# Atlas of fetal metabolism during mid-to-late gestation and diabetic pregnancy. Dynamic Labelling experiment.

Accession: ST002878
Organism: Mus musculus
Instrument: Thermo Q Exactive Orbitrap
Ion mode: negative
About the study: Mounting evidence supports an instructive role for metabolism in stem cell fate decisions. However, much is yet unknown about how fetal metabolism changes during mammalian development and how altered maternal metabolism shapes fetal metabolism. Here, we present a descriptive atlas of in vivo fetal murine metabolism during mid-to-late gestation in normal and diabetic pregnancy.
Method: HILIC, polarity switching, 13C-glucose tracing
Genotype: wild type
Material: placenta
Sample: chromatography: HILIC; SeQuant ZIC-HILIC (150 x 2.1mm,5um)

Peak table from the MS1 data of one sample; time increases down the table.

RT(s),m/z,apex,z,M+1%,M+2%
250,157.0116,1.4e5,-,-,-
250,350.1079,1.1e5,-,-,-
250,360.0702,7.3e4,-,-,-
250,188.0597,4.8e4,-,-,-
250,470.0070,4.2e4,-,-,-
250,180.0652,2.4e4,-,-,-
250,336.0713,2.3e4,-,-,-
250,153.0906,1.7e4,-,-,-
254,291.0884,1.4e5,-,-,-
254,89.0325,1.4e5,-,-,-
254,223.0382,1.1e5,-,-,-
254,89.0150,1.0e5,-,-,-
254,387.0757,9.7e4,-,-,-
254,328.0441,9.3e4,-,-,-
254,279.0379,8.4e4,-,-,-
254,199.0364,7.6e4,-,-,-
254,123.9006,7.1e4,-,-,-
254,217.0341,6.1e4,-,-,-
254,202.0278,5.9e4,-,-,-
254,281.0350,5.3e4,-,-,-
254,188.0551,5.3e4,-,-,-
254,346.1178,4.8e4,-,-,-
254,300.1110,4.0e4,-,-,-
254,162.0215,3.7e4,-,-,-
254,298.1592,3.1e4,-,-,-
254,330.1296,2.7e4,-,-,-
254,291.9953,2.6e4,-,-,-
254,199.9528,2.2e4,-,-,-
254,136.0266,1.9e4,-,-,-
257,317.1242,1.2e5,-,-,-
257,230.1134,9.7e4,-,-,-
257,198.1122,7.5e4,-,-,-
257,359.1234,6.5e4,-,-,-
257,176.0703,4.9e4,-,-,-
257,375.0214,3.3e4,-,-,-
257,415.1823,3.2e4,-,-,-
257,184.0713,3.0e4,-,-,-
257,170.0444,2.9e4,-,-,-
257,229.0820,2.8e4,-,-,-
257,171.0398,2.3e4,-,-,-
257,158.0445,1.7e4,-,-,-
260,226.0821,1.6e5,-,-,-
260,298.0227,9.2e4,-,-,-
260,130.0920,7.4e4,-,-,-
260,270.1008,7.0e4,-,-,-
260,130.0900,5.6e4,-,-,-
260,220.0918,4.9e4,-,-,-
260,142.9947,4.2e4,-,-,-
260,152.0060,3.9e4,-,-,-
260,166.0603,3.5e4,-,-,-
260,224.0898,2.7e4,-,-,-
260,286.0900,2.7e4,-,-,-
260,360.1275,2.6e4,-,-,-
260,157.0756,2.5e4,-,-,-
260,183.0260,2.2e4,-,-,-
260,116.9330,2.0e4,-,-,-
263,106.9794,6.5e4,-,-,-
263,144.9739,5.8e4,-,-,-
263,178.0530,5.5e4,-,-,-
263,174.0758,4.6e4,-,-,-
263,150.0158,4.3e4,-,-,-
263,173.9829,4.3e4,-,-,-
263,153.0003,3.9e4,-,-,-
263,159.0285,3.4e4,-,-,-
263,118.0396,2.8e4,-,-,-
263,297.0451,2.4e4,-,-,-
263,229.0584,2.1e4,-,-,-
263,205.0898,2.1e4,-,-,-
263,200.0918,1.2e4,-,-,-
263,251.0026,1.2e4,-,-,-
266,273.0756,4.9e4,-,-,-
266,179.0661,4.0e4,-,-,-
266,120.0552,3.2e4,-,-,-
266,134.0345,2.8e4,-,-,-
266,140.0815,2.7e4,-,-,-
266,584.3018,2.6e4,-,-,-
266,103.0135,2.3e4,-,-,-
270,166.0601,3.0e4,-,-,-
270,253.1184,2.1e4,-,-,-
270,220.1179,2.0e4,-,-,-
270,125.0230,1.3e4,-,-,-
273,207.0763,2.1e5,1,12,-
273,144.0440,2.1e5,-,-,-
273,146.0596,2.1e5,1,7,-
273,310.0956,9.3e4,-,-,-
273,161.0440,6.6e4,-,-,-
273,253.0375,5.4e4,-,-,-
273,131.0829,5.4e4,-,-,-
273,173.0917,4.9e4,-,-,-
273,116.0648,3.4e4,-,-,-
273,136.0502,2.7e4,-,-,-
273,121.0505,2.6e4,-,-,-
273,231.0977,2.1e4,-,-,-
273,134.8932,1.8e4,-,-,-
273,100.0026,1.5e4,-,-,-
276,196.0715,2.2e5,-,-,-
276,202.1072,2.0e5,1,12,-
276,130.0808,1.1e5,-,-,-
276,176.0551,7.9e4,-,-,-
276,128.0288,7.7e4,-,-,-
276,187.0836,7.5e4,-,-,-
276,128.0379,5.3e4,-,-,-
276,188.0914,5.2e4,-,-,-
276,177.0326,4.7e4,-,-,-
276,175.0599,4.0e4,-,-,-
276,308.1244,3.9e4,-,-,-
276,91.0294,3.3e4,-,-,-
276,130.0939,2.7e4,-,-,-
276,136.0058,2.4e4,-,-,-
276,237.0907,2.4e4,-,-,-
276,152.0470,2.3e4,-,-,-
276,121.0393,1.8e4,-,-,-
276,110.0709,1.8e4,-,-,-
276,262.1440,1.6e4,-,-,-
276,216.0869,1.6e4,-,-,-
276,182.9872,1.4e4,-,-,-
279,155.0084,2.1e5,1,11,-
279,139.0498,8.2e4,-,-,-
279,158.1172,7.5e4,-,-,-
279,158.0808,7.0e4,-,-,-
279,334.0769,5.1e4,-,-,-
279,277.1393,4.6e4,-,-,-
279,215.1024,4.4e4,-,-,-
279,129.0309,4.3e4,-,-,-
279,732.4225,3.0e4,-,-,-
279,185.0806,2.6e4,-,-,-
279,283.1324,2.1e4,-,-,-
279,256.0582,2.1e4,-,-,-
279,530.3100,2.0e4,-,-,-
279,143.0447,2.0e4,-,-,-
279,200.1028,2.0e4,-,-,-
279,169.0604,2.0e4,-,-,-
279,316.1155,1.8e4,-,-,-
279,248.0767,1.6e4,-,-,-
279,223.1077,1.6e4,-,-,-
279,143.0811,1.5e4,-,-,-
279,296.1130,1.5e4,-,-,-
279,133.0502,1.5e4,-,-,-
279,149.9851,1.2e4,-,-,-
282,264.1080,1.0e5,-,-,-
282,322.1132,9.8e4,-,-,-
282,116.0744,7.8e4,-,-,-
282,126.9035,7.7e4,-,-,-
282,384.1511,5.6e4,-,-,-
282,157.0968,5.3e4,-,-,-
282,253.0490,5.3e4,-,-,-
282,268.0696,4.7e4,-,-,-
282,849.5014,4.1e4,1,45,-
282,381.1867,3.3e4,-,-,-
282,125.8989,2.7e4,-,-,-
282,182.0480,2.5e4,-,-,-
282,470.1872,2.5e4,-,-,-
282,281.0882,2.4e4,-,-,-
282,302.0507,2.4e4,-,-,-
282,310.1285,2.3e4,-,-,-
282,155.1063,2.1e4,-,-,-
282,307.1039,2.0e4,-,-,-
282,478.1594,1.8e4,-,-,-
282,241.1071,1.4e4,-,-,-
282,207.1378,1.3e4,-,-,-
285,82.0284,6.5e4,-,-,-
285,201.1120,5.7e4,-,-,-
285,615.3433,4.4e4,-,-,-
285,966.5796,4.4e4,1,41,-
285,199.0712,3.7e4,-,-,-
285,267.0578,3.5e4,-,-,-
285,498.2651,3.2e4,-,-,-
285,267.0607,2.9e4,-,-,-
285,155.0810,2.3e4,-,-,-
285,111.0437,2.0e4,-,-,-
285,289.0546,2.0e4,-,-,-
285,307.1654,1.9e4,-,-,-
285,266.0887,1.6e4,-,-,-
285,281.1497,1.6e4,-,-,-
285,191.0003,1.5e4,-,-,-
285,244.0929,1.4e4,-,-,-
285,116.0837,1.4e4,-,-,-
285,125.0593,1.3e4,-,-,-
285,197.0919,1.3e4,-,-,-
288,88.0389,2.1e5,-,-,-
288,126.0182,2.0e5,-,-,-
288,144.0288,1.9e5,-,-,-
288,646.3858,8.0e4,1,33,-
288,118.0494,8.0e4,-,-,-
288,182.0115,6.4e4,-,-,-
288,295.1498,6.2e4,-,-,-
288,86.0233,5.8e4,-,-,-
288,134.0808,5.8e4,-,-,-
288,252.0221,4.9e4,-,-,-
288,325.1128,4.1e4,-,-,-
288,117.0673,4.0e4,-,-,-
288,168.0401,3.0e4,-,-,-
288,265.0932,2.5e4,-,-,-
288,168.0569,2.4e4,-,-,-
288,162.0758,2.3e4,-,-,-
288,411.1255,1.9e4,-,-,-
288,284.1437,1.8e4,-,-,-
288,311.0990,1.7e4,-,-,-
288,176.0914,1.5e4,-,-,-
288,114.9567,1.3e4,-,-,-
